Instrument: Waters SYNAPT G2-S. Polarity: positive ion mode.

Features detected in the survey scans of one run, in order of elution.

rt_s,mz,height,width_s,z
874,841.797,3.4e3,20,-
874,956.233,3.4e3,9,-
874,840.675,3.3e3,13,-
874,892.916,3.2e3,20,-
874,796.917,3.0e3,20,-
874,1022.035,2.8e3,17,-
874,892.655,2.7e3,17,-
877,893.970,1.6e4,20,-
877,893.908,1.6e4,20,-
877,841.444,1.4e4,20,-
877,841.384,1.4e4,20,-
877,841.324,1.3e4,20,-
877,894.094,1.3e4,20,-
877,894.157,1.2e4,20,-
877,841.561,1.2e4,20,-
877,794.697,1.1e4,15,-
877,841.265,1.0e4,20,-
877,841.620,8.2e3,20,-
877,794.638,7.8e3,17,-
877,794.474,6.1e3,13,3
877,893.657,6.1e3,20,-
877,841.739,5.6e3,25,-
877,752.080,5.3e3,17,-
877,753.081,5.1e3,24,-
877,752.975,4.9e3,17,-
877,793.698,4.9e3,17,3
877,892.779,4.8e3,17,-
877,793.806,4.7e3,17,-
877,751.920,4.7e3,23,-
877,840.206,4.2e3,17,-
877,753.184,4.2e3,15,-
877,1021.965,3.8e3,17,-
877,893.030,3.7e3,17,2
877,894.346,3.6e3,21,-
877,549.997,3.3e3,11,3
877,897.528,3.1e3,13,-
877,714.376,2.8e3,18,-
877,840.555,2.8e3,20,-
877,795.027,2.8e3,23,-
877,894.532,2.7e3,17,2
877,751.864,2.5e3,21,-
877,954.564,2.5e3,23,-
877,895.592,2.2e3,20,-
877,792.750,1.7e3,22,-
879,841.502,1.2e4,23,1
879,794.751,1.0e4,20,-
879,841.206,9.2e3,20,-
879,794.582,9.0e3,21,3
879,894.220,8.6e3,23,-
879,841.679,6.2e3,23,-
879,752.869,6.1e3,21,-
879,753.029,5.9e3,17,-
879,794.530,4.3e3,17,3
879,844.608,3.7e3,12,-
879,953.908,3.7e3,20,-
879,752.766,3.6e3,21,-
879,753.135,3.5e3,17,-
879,841.851,3.2e3,17,-
879,952.500,2.4e3,15,-
881,752.920,3.8e3,21,-
